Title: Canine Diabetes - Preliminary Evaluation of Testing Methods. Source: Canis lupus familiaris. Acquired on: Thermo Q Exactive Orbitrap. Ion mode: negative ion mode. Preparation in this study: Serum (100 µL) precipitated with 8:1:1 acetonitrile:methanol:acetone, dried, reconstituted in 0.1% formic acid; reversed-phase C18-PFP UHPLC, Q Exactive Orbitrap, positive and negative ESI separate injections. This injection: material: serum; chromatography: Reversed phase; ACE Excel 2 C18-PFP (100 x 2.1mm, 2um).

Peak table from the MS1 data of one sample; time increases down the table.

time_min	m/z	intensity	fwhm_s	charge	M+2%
13.58	203.9390	9.8e4	2	-	-
13.58	124.0516	9.4e4	3	-	-
13.58	122.0360	9.3e4	3	-	-
13.58	133.0519	7.5e4	2	-	-
13.58	134.0360	7.3e4	3	-	-
13.58	680.2479	1.1e5	8	-	-
13.59	528.3102	1.4e5	2	1	-
13.59	676.3065	9.1e4	9	-	-
13.59	556.3164	7.9e4	4	-	-
13.60	295.2276	2.4e5	2	1	-
13.60	638.2773	1.2e5	3	1	-
13.64	578.2187	8.9e4	3	1	-
13.64	546.2813	8.7e4	3	1	-
13.64	100.9606	2.0e5	9	-	-
13.64	98.9389	1.4e5	17	-	-
13.64	353.2004	8.7e4	8	-	-
13.65	248.9602	1.1e5	9	-	-
13.66	104.9536	1.1e5	8	-	-
13.66	212.9106	8.6e4	6	-	-
13.66	312.1718	1.7e5	27	-	-
13.67	102.9565	2.6e5	9	-	-
13.67	155.8656	7.2e4	8	-	-
13.67	256.8462	1.2e5	7	-	-
13.67	174.8870	1.1e5	7	-	-
13.68	99.9254	2.5e5	8	-	-
13.68	319.2275	2.4e5	2	1	-
13.68	590.3462	1.5e5	3	1	-
13.68	436.2833	7.7e4	2	1	-
13.69	616.3617	1.3e5	3	1	6
13.69	584.3573	7.8e4	2	1	-
13.70	116.9620	8.4e4	10	1	-
13.72	528.3096	9.0e4	3	1	-
13.74	506.3188	2.6e5	4	1	-
13.74	624.3040	8.3e4	5	-	-
13.75	714.2764	1.2e5	5	1	52
13.75	706.2645	1.1e5	6	1	-
13.76	99.9254	2.3e5	3	-	-
13.76	702.3218	9.5e4	6	-	-
13.77	222.0770	8.8e4	2	-	-
13.79	526.3513	2.8e5	4	1	-
13.81	319.2275	3.2e5	2	1	-
13.81	112.9986	1.3e5	4	-	-
13.83	616.3618	4.4e5	3	1	9
13.83	107.0360	2.4e5	13	-	-
13.84	87.0083	1.5e5	81	-	-
13.84	187.9418	9.4e4	62	-	-
13.85	99.9254	2.8e5	6	-	-
13.85	98.9389	1.5e5	11	-	-
13.85	608.3589	9.4e4	2	1	-
13.87	462.2991	1.1e5	3	1	-
13.88	313.2383	9.3e4	2	1	-
13.89	433.2360	7.2e4	10	-	-
13.89	165.0407	5.4e5	3	-	-
13.90	511.2911	8.0e4	6	1	-
13.90	116.9635	9.3e4	12	-	-
13.90	297.2432	8.7e4	3	1	-
13.90	555.3490	1.2e5	4	-	-
13.91	112.9986	1.2e5	4	-	-
13.91	116.8946	1.1e5	14	-	-
13.91	498.9302	1.1e5	7	-	-
13.92	387.2152	3.1e5	2	1	-
13.92	355.2043	8.8e4	2	1	33
13.92	419.1531	1.0e5	2	1	46
13.94	116.9617	1.1e5	4	-	-
13.95	466.2936	1.5e5	3	1	-
13.96	552.3669	3.3e5	4	1	-
13.99	119.9469	7.5e4	39	-	-
14.00	592.3618	4.6e5	3	1	8
14.00	291.1601	8.2e4	4	1	-
14.03	231.9315	3.6e5	63	-	-
14.03	146.9659	1.0e5	37	-	-
14.04	189.9314	1.9e5	61	-	-
14.05	116.9624	1.2e5	7	-	-
14.05	362.8752	7.8e4	62	-	-
14.05	116.7953	7.3e4	1	-	-
14.05	99.9254	2.9e5	12	-	-
14.06	825.5478	7.9e4	51	-	-
14.07	99.9253	2.8e5	1	-	-
14.08	90.9331	9.9e4	61	-	-
14.09	626.2765	1.8e5	3	1	10
14.09	622.3336	1.3e5	3	1	-
14.09	116.8944	1.2e5	6	-	-
14.09	544.3174	7.9e4	4	1	-
14.09	182.9001	7.6e4	50	-	-
14.10	112.9987	1.2e5	4	-	-
14.12	299.2589	1.7e5	2	1	-
14.13	116.8946	1.2e5	2	-	-
14.15	361.2051	1.6e5	2	1	-
14.15	120.9965	9.3e4	3	-	-
14.16	112.9986	1.2e5	4	-	-
14.18	116.8967	9.5e4	2	-	-
14.18	271.2277	9.3e4	2	1	-
14.18	134.0359	7.7e4	6	-	-
14.18	205.9663	7.4e4	5	-	-
14.19	137.8918	1.0e5	48	-	-
14.19	747.5678	1.6e5	61	-	-
14.19	116.7947	8.4e4	2	-	-
14.20	98.9389	1.9e5	21	-	-
14.20	117.0605	9.4e4	3	-	-
14.21	748.5712	8.1e4	49	-	-
14.21	116.9616	1.2e5	10	-	-
14.23	99.9254	3.3e5	16	-	-
14.24	112.9987	1.2e5	7	-	-
14.24	746.5096	8.0e4	33	-	-
14.24	92.0250	2.0e5	35	-	-
14.25	299.2589	2.5e5	2	1	-
14.27	271.2278	7.8e4	2	-	-
14.27	117.0602	1.2e5	2	-	-
14.28	480.3094	5.3e5	3	1	-
14.28	293.1789	2.4e5	9	1	-
14.28	116.7951	9.6e4	3	-	-
14.28	218.8533	3.4e5	49	-	-
14.29	881.6107	8.0e4	37	-	-
14.29	801.5485	7.9e4	50	-	-
14.29	738.5067	7.3e4	32	-	-
14.30	855.5949	2.2e5	50	-	-
14.30	135.8947	3.0e5	49	-	-
14.30	260.9160	1.7e5	50	-	-
14.31	212.9107	1.4e5	39	-	-
14.31	145.9416	1.2e5	62	-	-
14.33	299.2589	3.8e5	2	1	-
14.33	153.8685	1.7e5	49	-	-
14.33	326.1874	1.6e5	19	-	-
14.34	174.8870	1.6e5	49	-	-
14.34	116.9616	1.3e5	2	1	-
14.34	155.8656	1.1e5	48	-	-
14.34	138.8905	9.9e4	50	-	-
14.34	99.9253	3.2e5	2	-	-
14.34	800.5448	1.5e5	50	-	-
14.35	169.8340	1.3e5	44	-	-
14.35	185.9159	8.8e4	49	-	-
14.36	824.5448	1.4e5	50	-	-
14.36	116.8947	1.4e5	24	-	-
14.37	256.8462	3.1e5	47	-	-
14.37	116.9622	1.3e5	2	-	-
14.37	174.8635	1.0e5	46	-	-
14.37	509.1242	9.1e4	34	-	-
14.38	161.9353	1.3e5	50	1	-
14.38	850.5607	9.6e4	50	-	-
14.38	184.9158	6.4e5	50	-	-
14.39	199.8508	1.3e5	46	-	-
14.39	805.5778	8.0e4	47	-	-
14.40	375.9484	7.2e4	7	-	-
14.40	880.6076	1.2e5	45	-	-
14.41	99.9254	3.2e5	4	-	-
14.41	117.0605	8.5e4	2	-	-
14.42	98.9389	2.3e5	19	-	-
14.42	116.7952	7.7e4	1	-	-
14.44	116.9634	1.2e5	10	-	-
14.44	560.3302	9.6e4	5	1	-
14.44	636.3493	3.5e5	5	1	-
14.44	559.3370	8.7e4	4	-	-
14.45	558.3333	2.9e5	4	-	-
14.45	716.2928	7.8e4	4	-	-
14.45	708.2803	7.6e4	5	-	-
14.45	508.3352	7.2e4	3	-	-
14.47	580.2346	2.9e5	3	1	-
14.47	548.2965	1.6e5	3	1	-
14.51	112.9986	1.2e5	33	-	-
14.52	854.5917	4.2e5	50	-	-
14.52	902.5225	1.0e5	37	1	-
14.53	99.9254	3.3e5	10	-	-
14.53	162.9310	1.6e5	44	-	-
14.54	832.6021	2.4e5	48	1	-
14.54	856.6024	1.3e5	46	-	-
14.54	117.0606	9.5e4	2	-	-
14.54	159.9391	1.8e5	50	-	-
14.54	220.8489	1.3e5	49	-	-
14.54	98.9389	2.1e5	11	-	-
14.54	217.8537	2.1e5	43	-	-
14.54	882.6206	7.8e4	39	-	-
14.55	828.5707	1.2e5	44	-	-
14.55	163.0624	9.8e4	2	-	-
14.55	121.0520	7.9e4	2	-	-
14.55	148.0517	7.4e4	2	-	-
14.55	214.8592	1.0e5	46	-	-
14.56	167.8366	9.9e4	7	-	-
14.61	716.2918	1.4e5	8	-	-
14.63	668.2885	8.4e4	7	-	-
14.63	642.2959	2.5e5	7	1	-
14.63	509.3386	1.4e5	5	-	-
14.63	196.0249	1.1e5	5	1	-
14.63	174.9258	8.1e4	7	-	-
14.63	638.2979	1.2e5	6	-	-
14.64	123.9019	1.0e5	9	-	-
14.64	508.3353	3.8e5	6	-	-
14.65	213.0151	1.2e5	7	-	-
14.67	203.9393	1.0e5	7	-	-
14.68	637.3527	2.5e5	9	1	-
14.68	708.2801	1.4e5	11	1	17
14.70	117.0601	1.0e5	3	-	-
14.70	116.7952	8.8e4	2	-	-
14.72	299.2590	1.1e5	2	-	-
14.72	98.9388	1.9e5	1	-	-
14.72	116.8945	1.3e5	6	-	-
14.73	594.3774	2.8e5	4	1	9
14.73	99.9254	3.1e5	8	-	-
14.73	464.3146	1.4e5	3	1	-
14.75	98.9389	2.0e5	2	-	-
14.78	117.0602	8.2e4	3	-	-
14.80	339.1995	2.3e5	20	-	-
14.80	98.9388	2.2e5	3	-	-
14.81	240.0594	1.1e5	3	-	-
14.81	239.0594	6.2e5	3	-	-
14.81	165.0406	1.4e5	4	-	-
14.82	136.0514	1.3e5	2	-	-
14.82	345.1858	7.6e4	2	1	-
14.84	99.9253	3.5e5	7	-	-
14.85	117.0603	7.3e4	1	-	-
14.86	98.9389	2.3e5	5	-	-
14.86	153.8684	1.9e5	65	-	-
14.88	116.8948	1.6e5	28	-	-
14.88	636.3930	1.4e5	3	1	-
14.90	99.9253	3.4e5	10	-	-
14.91	91.0297	8.2e4	88	-	-
14.92	826.5602	5.2e5	78	-	-
14.92	98.9389	2.2e5	2	-	-
14.95	249.1494	7.6e4	3	-	-
14.95	112.9986	9.6e4	2	-	-
14.96	538.1270	7.7e4	65	-	-
14.96	116.9609	1.5e5	8	-	-
14.96	554.3825	1.1e5	6	-	-
14.97	197.8078	9.0e4	39	-	-
14.98	199.8507	1.3e5	99	-	-
15.00	116.7953	8.3e4	3	-	-
15.03	582.3771	8.8e4	5	-	-
15.03	116.7979	7.4e4	2	-	-
15.03	117.0601	9.7e4	2	-	-
15.05	827.5638	2.8e5	85	-	-
15.05	118.0409	8.5e4	3	-	-
15.05	205.9662	7.4e4	4	-	-
15.06	155.8656	1.3e5	63	-	-
15.06	99.9253	3.5e5	5	-	-
15.08	117.0601	7.7e4	2	-	-
15.08	297.2432	7.4e4	3	1	-
15.08	271.2278	2.0e5	3	1	-
15.10	854.5914	5.0e5	140	-	-
15.13	269.2121	7.8e4	3	1	-
15.16	804.5737	2.4e5	121	-	-
15.16	117.0608	7.4e4	1	-	-
15.18	855.5948	2.7e5	118	-	-
15.18	902.5214	1.5e5	137	-	-
15.19	99.9253	3.5e5	3	-	-
15.20	116.9635	1.5e5	9	-	-
15.20	91.0297	1.0e5	12	-	-
15.23	856.6031	1.6e5	138	-	-
15.23	898.4894	7.5e4	75	-	-
15.23	582.3773	2.0e5	5	1	-
15.23	92.0250	3.2e5	40	-	-
15.23	881.6106	9.6e4	91	-	-
15.23	91.0297	9.2e4	6	-	-
15.24	802.5600	4.8e5	114	-	-
15.25	882.6213	1.1e5	137	-	-
15.27	99.9253	3.5e5	6	-	-
15.28	118.0408	1.1e5	11	-	-
15.28	205.9661	9.8e4	3	-	-
15.30	107.0360	3.6e5	10	-	-
15.30	131.0363	2.6e5	4	-	-
15.30	122.0360	1.5e5	5	-	-
15.30	136.0514	1.4e5	6	-	-
15.30	163.0625	1.3e5	5	-	-
15.30	157.0518	1.3e5	4	-	-
15.30	148.0517	1.0e5	3	-	-
15.30	110.0360	1.8e5	6	-	-
15.30	120.0566	1.7e5	8	-	-
15.30	108.0202	8.5e4	4	-	-
15.30	121.0520	8.4e4	6	-	-
15.31	116.8957	1.8e5	19	-	-
15.32	803.5637	2.5e5	107	-	-
15.33	116.9643	8.1e4	2	-	-
15.34	112.9986	1.1e5	17	-	-
15.34	117.0605	9.0e4	2	-	-
15.36	99.9253	3.6e5	5	-	-
15.38	748.5246	7.8e4	6	-	-
15.38	98.9389	2.3e5	10	-	-
15.39	109.0406	3.6e5	2	-	-
15.39	145.0517	2.7e5	2	-	-
15.39	132.0566	1.3e5	1	-	-
15.39	133.0519	1.2e5	3	-	-
15.39	148.0516	1.1e5	1	-	-
15.39	149.0465	7.4e4	3	-	-
15.41	116.8936	1.5e5	8	-	-
15.41	117.0607	1.1e5	1	-	-
15.42	99.9253	3.7e5	9	-	-
15.43	805.5781	1.0e5	104	-	-
15.44	107.0250	8.6e4	3	-	-
15.44	116.7952	7.1e4	2	-	-
15.44	104.0251	8.2e4	1	-	-
15.44	90.0093	7.6e4	2	-	-
15.44	116.9617	1.7e5	40	-	-
15.46	277.2171	7.1e4	2	1	-
15.47	116.8950	1.7e5	13	-	-
15.47	112.9987	1.0e5	5	-	-
15.48	509.1240	1.1e5	84	-	-
15.49	118.9326	4.1e5	191	-	-
15.49	903.5236	9.5e4	110	-	-
15.49	116.9635	1.5e5	6	-	-
15.50	217.8537	3.1e5	136	-	-
15.51	117.0619	9.4e4	2	1	-
15.52	91.0297	1.2e5	6	-	-
15.56	880.6074	1.5e5	111	-	-
15.56	205.9662	8.3e4	3	-	-
15.57	99.9253	3.6e5	3	-	-
15.57	220.8489	1.4e5	89	-	-
15.58	92.0250	3.4e5	4	-	-
15.58	136.0514	1.3e5	2	-	-
15.58	163.0624	1.2e5	2	-	-
15.58	90.0093	8.9e4	1	-	-
15.58	104.0251	8.5e4	1	-	-
15.58	107.0249	7.1e4	2	-	-
15.60	117.0602	1.0e5	4	-	-
15.60	116.7951	7.2e4	3	-	-
15.60	87.0082	8.8e4	54	-	-
15.64	214.8592	1.6e5	136	-	-
15.65	99.9253	3.5e5	5	-	-
15.65	145.0517	3.0e5	1	1	-
15.65	131.0364	2.6e5	1	-	-
15.65	130.0410	2.6e5	1	-	-
15.65	122.0360	1.5e5	1	-	-
15.65	136.0514	1.5e5	1	-	-
15.65	157.0518	1.4e5	1	-	-
15.65	118.0409	1.3e5	1	-	-
15.65	134.0359	1.1e5	2	-	-
15.65	163.0625	1.0e5	2	-	-
15.65	112.9985	1.0e5	4	-	-
15.65	148.0516	8.6e4	1	-	-
15.65	171.0673	7.4e4	1	-	-
15.66	581.1400	9.4e4	3	1	41
15.66	239.0594	6.4e5	3	-	-
15.66	313.0783	3.1e5	5	1	16
15.66	240.0596	1.2e5	3	-	-
15.67	223.0278	7.5e4	3	-	-
15.67	241.0559	7.1e4	3	-	-
15.69	116.8953	1.6e5	19	-	-
15.71	117.0604	1.2e5	2	-	-
15.72	99.9253	3.5e5	1	-	-
15.72	116.7949	8.8e4	2	-	-
15.73	112.9986	9.7e4	9	-	-
15.73	475.1634	8.1e4	3	1	45
15.73	395.2199	2.2e5	3	1	-
15.74	427.1578	1.3e5	2	1	-
15.75	131.0363	2.5e5	1	-	-
15.75	257.8455	9.9e4	130	-	-
15.75	148.0516	9.6e4	1	-	-
15.75	205.9661	9.0e4	2	-	-
15.75	108.0202	7.5e4	1	-	-
15.75	159.0674	7.3e4	1	-	-
15.75	116.9638	1.3e5	4	-	-
15.77	98.9389	2.4e5	32	-	-
15.78	99.9253	3.5e5	4	-	-
15.79	132.0565	1.3e5	3	-	-
15.79	148.0517	1.1e5	1	-	-
15.79	159.0674	8.7e4	1	-	-
15.79	171.0674	7.2e4	2	-	-
15.80	185.9159	1.0e5	136	-	-
15.82	174.8634	1.3e5	89	-	-
15.82	140.9861	2.1e5	142	-	-
15.83	256.8461	4.5e5	136	-	-
15.83	218.8531	4.1e5	90	-	-
15.85	824.5446	1.9e5	111	-	-
15.85	874.4895	7.4e4	86	-	-
15.91	116.9617	1.7e5	38	-	-
15.91	99.9253	3.6e5	1	-	-
15.92	401.1473	8.3e4	3	1	46
15.92	117.0600	7.5e4	2	-	-
15.92	353.1421	7.6e4	3	1	-
15.93	99.9253	3.4e5	1	-	-
15.94	91.0297	1.2e5	27	-	-
15.94	112.9986	8.8e4	3	-	-
15.96	107.0360	4.4e5	4	-	-
15.96	136.0514	1.8e5	1	-	-
15.96	122.0360	1.6e5	2	-	-
15.96	124.0516	1.2e5	4	-	-
15.96	90.0093	1.0e5	1	-	-
15.96	108.0202	8.7e4	1	-	-
15.96	205.9662	8.6e4	3	-	-
15.96	149.0465	8.1e4	1	-	-
15.96	371.2199	2.2e5	3	-	-
15.97	99.9253	3.4e5	3	-	-
15.97	403.1582	1.9e5	3	1	-
15.97	451.1635	1.5e5	3	1	42
15.97	349.2381	1.1e5	3	1	-
15.98	92.0250	3.4e5	30	1	-
16.01	116.9635	1.5e5	10	-	-
16.01	99.9253	3.2e5	2	-	-
16.01	714.5077	7.2e4	24	-	-
16.03	112.9987	9.5e4	3	-	-
16.03	825.5476	1.0e5	70	-	-
16.03	286.8409	8.7e4	83	-	-
16.04	99.9253	3.4e5	7	-	-
16.04	109.0406	3.4e5	1	-	-
16.04	145.0517	3.0e5	1	-	-
16.04	110.0360	2.0e5	1	-	-
16.04	122.0360	1.6e5	1	-	-
16.04	133.0519	1.2e5	2	-	-
16.04	90.0093	1.1e5	1	-	-
16.04	104.0252	9.8e4	1	-	-
16.04	107.0250	9.8e4	1	-	-
16.04	121.0520	9.7e4	1	-	-
16.04	148.0517	9.4e4	1	-	-
